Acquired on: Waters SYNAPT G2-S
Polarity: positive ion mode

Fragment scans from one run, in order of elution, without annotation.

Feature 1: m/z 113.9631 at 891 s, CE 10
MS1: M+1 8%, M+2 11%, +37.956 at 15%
52.709 [1000]; 67.058 [941]; 82.629 [824]; 111.062 [882]

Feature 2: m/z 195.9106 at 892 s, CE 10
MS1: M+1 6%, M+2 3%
69.985 [1000]; 100.933 [1000]; 138.958 [737]; 159.906 [842]

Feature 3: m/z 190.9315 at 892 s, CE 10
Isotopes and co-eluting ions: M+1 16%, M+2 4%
58.366 [381]; 76.338 [273]; 95.606 [273]; 122.024 [418]; 122.178 [291]; 148.824 [327]; 163.404 [1000]; 170.620 [273]; 174.018 [273]

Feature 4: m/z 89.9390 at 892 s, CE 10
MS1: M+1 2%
56.451 [286]; 66.981 [286]; 70.210 [286]; 72.717 [306]; 80.981 [1000]; 84.648 [286]

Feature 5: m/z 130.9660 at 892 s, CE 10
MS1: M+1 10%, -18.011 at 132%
64.523 [428]; 74.119 [457]; 80.303 [400]; 117.959 [1000]

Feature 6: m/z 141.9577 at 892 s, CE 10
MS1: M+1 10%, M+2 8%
71.431 [938]; 71.866 [1000]; 98.925 [875]; 108.154 [875]

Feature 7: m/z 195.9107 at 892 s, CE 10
94.964 [1000]; 103.097 [667]; 125.146 [667]; 126.108 [667]; 157.955 [857]

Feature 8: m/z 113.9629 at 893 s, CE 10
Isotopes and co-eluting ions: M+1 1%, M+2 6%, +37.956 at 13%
52.125 [882]; 68.443 [882]; 69.142 [1000]; 85.730 [882]; 88.589 [882]; 95.262 [941]

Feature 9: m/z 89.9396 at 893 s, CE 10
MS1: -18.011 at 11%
57.078 [1000]; 75.787 [938]; 81.183 [875]; 81.240 [938]; 81.311 [938]

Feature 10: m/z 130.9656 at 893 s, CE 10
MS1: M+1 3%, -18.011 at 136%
59.845 [792]; 62.508 [792]; 65.639 [849]; 70.058 [792]; 72.793 [1000]; 89.505 [849]; 106.787 [847]; 109.862 [829]; 109.933 [849]

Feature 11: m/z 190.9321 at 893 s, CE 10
105.917 [484]; 127.864 [972]; 132.905 [1000]; 168.925 [941]

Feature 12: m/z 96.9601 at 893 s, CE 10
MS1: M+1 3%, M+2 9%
64.904 [943]; 65.317 [1000]

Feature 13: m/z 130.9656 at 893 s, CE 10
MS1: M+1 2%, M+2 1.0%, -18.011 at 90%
51.068 [1000]; 54.018 [933]; 61.049 [933]; 82.921 [1000]

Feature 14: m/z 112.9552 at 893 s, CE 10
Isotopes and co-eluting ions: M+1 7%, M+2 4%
54.360 [856]; 67.101 [882]; 71.121 [824]; 73.619 [824]; 74.418 [882]; 77.022 [824]; 105.876 [1000]

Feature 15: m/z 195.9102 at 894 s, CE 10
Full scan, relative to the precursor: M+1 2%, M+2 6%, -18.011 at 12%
55.931 [1000]; 73.944 [842]; 113.964 [737]; 129.967 [737]; 131.042 [790]; 139.074 [790]; 156.888 [790]

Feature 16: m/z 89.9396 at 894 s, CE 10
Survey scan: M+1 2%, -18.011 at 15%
66.802 [1000]; 69.616 [857]; 70.785 [800]; 72.179 [800]; 75.169 [838]

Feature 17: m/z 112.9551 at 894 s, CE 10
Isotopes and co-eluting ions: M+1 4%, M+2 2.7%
62.733 [1000]; 65.227 [940]; 93.608 [823]; 97.284 [882]; 111.089 [882]

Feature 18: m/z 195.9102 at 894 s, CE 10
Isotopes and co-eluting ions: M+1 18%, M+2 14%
78.923 [320]; 117.933 [460]; 138.950 [1000]; 158.962 [358]

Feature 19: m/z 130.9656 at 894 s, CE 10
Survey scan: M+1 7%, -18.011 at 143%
53.874 [790]; 60.218 [790]; 60.828 [790]; 65.028 [737]; 71.939 [1000]

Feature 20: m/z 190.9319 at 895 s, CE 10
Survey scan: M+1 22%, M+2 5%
60.635 [640]; 65.386 [600]; 65.701 [560]; 70.807 [600]; 73.407 [600]; 74.321 [600]; 76.436 [640]; 80.190 [560]; 155.210 [560]; 174.934 [1000]

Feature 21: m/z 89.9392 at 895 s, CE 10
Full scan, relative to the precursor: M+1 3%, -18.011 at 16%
64.579 [937]; 66.038 [922]; 80.135 [1000]

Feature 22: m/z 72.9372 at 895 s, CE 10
50.928 [1000]; 56.917 [937]; 61.538 [937]; 62.252 [937]

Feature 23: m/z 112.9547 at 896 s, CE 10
51.450 [929]; 61.541 [1000]; 64.625 [907]; 78.395 [875]; 95.306 [938]

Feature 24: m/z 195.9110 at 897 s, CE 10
58.383 [940]; 64.030 [823]; 79.361 [882]; 94.240 [881]; 96.964 [882]; 124.362 [867]; 128.299 [1000]; 176.070 [823]; 183.657 [823]

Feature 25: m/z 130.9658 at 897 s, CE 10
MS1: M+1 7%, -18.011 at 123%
57.616 [831]; 63.659 [831]; 72.979 [831]; 80.457 [891]; 108.594 [1000]; 112.185 [831]; 112.693 [831]; 113.954 [891]; 116.230 [950]; 125.412 [831]

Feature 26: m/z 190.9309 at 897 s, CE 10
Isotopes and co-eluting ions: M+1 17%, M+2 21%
51.902 [519]; 77.028 [656]; 112.067 [519]; 150.914 [1000]; 171.089 [519]; 175.916 [889]

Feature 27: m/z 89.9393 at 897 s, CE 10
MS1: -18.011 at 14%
68.488 [1000]; 73.352 [943]

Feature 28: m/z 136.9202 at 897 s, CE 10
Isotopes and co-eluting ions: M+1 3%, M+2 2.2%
78.363 [938]; 98.959 [938]; 100.501 [875]; 111.504 [875]; 121.356 [1000]

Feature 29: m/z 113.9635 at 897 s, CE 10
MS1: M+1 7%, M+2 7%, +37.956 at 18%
61.707 [1000]; 78.780 [938]; 80.708 [938]; 83.497 [1000]

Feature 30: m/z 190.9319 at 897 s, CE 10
64.175 [875]; 68.423 [938]; 70.344 [938]; 111.057 [875]; 111.487 [1000]; 115.711 [938]; 118.817 [938]; 140.234 [875]

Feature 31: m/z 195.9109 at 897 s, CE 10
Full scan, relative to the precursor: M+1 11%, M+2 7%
51.493 [933]; 109.860 [1000]; 135.930 [933]

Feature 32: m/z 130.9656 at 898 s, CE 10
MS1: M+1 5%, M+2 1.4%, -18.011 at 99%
58.709 [536]; 71.929 [1000]; 79.289 [536]; 90.440 [500]; 123.401 [571]

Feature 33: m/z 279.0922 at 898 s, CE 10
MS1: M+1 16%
88.125 [233]; 95.040 [249]; 98.982 [249]; 113.963 [349]; 149.906 [233]; 172.863 [615]; 173.207 [249]; 174.013 [283]; 180.900 [749]; 198.940 [565]; 201.044 [1000]; 201.051 [617]; 202.046 [449]; 219.863 [383]; 239.927 [383]; 252.825 [283]; 279.095 [326]

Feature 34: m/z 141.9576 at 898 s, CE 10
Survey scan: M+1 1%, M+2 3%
100.929 [1000]; 126.954 [583]; 127.284 [583]

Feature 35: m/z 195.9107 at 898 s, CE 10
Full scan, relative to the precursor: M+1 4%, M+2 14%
67.036 [389]; 85.871 [389]; 96.980 [417]; 114.972 [389]; 116.926 [637]; 120.955 [667]; 136.922 [389]; 137.004 [1000]; 138.962 [806]; 183.809 [444]; 193.792 [417]

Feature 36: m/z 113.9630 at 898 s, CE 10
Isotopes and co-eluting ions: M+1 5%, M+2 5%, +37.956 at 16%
57.668 [933]; 67.598 [1000]

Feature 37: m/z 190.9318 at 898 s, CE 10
58.196 [536]; 62.712 [535]; 73.937 [714]; 84.831 [536]; 107.049 [1000]; 109.359 [607]; 120.353 [536]; 160.094 [536]; 171.575 [536]; 171.593 [536]

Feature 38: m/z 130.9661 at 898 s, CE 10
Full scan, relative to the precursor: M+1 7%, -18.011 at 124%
106.931 [737]; 111.146 [737]; 112.044 [737]; 120.897 [1000]

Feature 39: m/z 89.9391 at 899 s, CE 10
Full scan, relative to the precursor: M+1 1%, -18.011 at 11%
55.358 [1000]; 56.145 [1000]; 59.273 [1000]; 64.993 [934]; 66.847 [1000]

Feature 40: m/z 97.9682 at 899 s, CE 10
61.506 [1000]; 68.329 [936]; 75.285 [936]

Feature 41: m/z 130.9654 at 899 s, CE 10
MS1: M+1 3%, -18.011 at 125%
50.926 [938]; 52.909 [1000]; 70.050 [938]; 77.141 [938]; 111.240 [933]; 123.404 [938]; 125.589 [875]

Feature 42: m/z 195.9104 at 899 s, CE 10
56.012 [823]; 61.567 [882]; 69.299 [823]; 71.823 [1000]; 74.607 [940]; 81.621 [823]; 89.786 [940]; 113.355 [823]; 152.151 [882]; 163.713 [823]

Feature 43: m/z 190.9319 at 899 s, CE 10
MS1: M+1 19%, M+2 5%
52.128 [483]; 57.501 [655]; 60.617 [552]; 71.487 [517]; 72.272 [516]; 110.071 [1000]; 116.183 [517]; 132.904 [896]

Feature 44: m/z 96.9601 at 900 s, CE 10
65.740 [1000]; 87.969 [1000]

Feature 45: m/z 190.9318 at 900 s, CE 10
54.657 [938]; 55.396 [875]; 57.699 [1000]; 60.748 [875]; 67.549 [1000]; 101.603 [875]; 120.860 [875]; 149.794 [875]; 162.749 [1000]; 166.689 [938]

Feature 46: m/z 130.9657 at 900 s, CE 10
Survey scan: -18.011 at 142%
64.990 [609]; 72.938 [870]; 89.943 [1000]; 119.892 [652]; 127.980 [652]
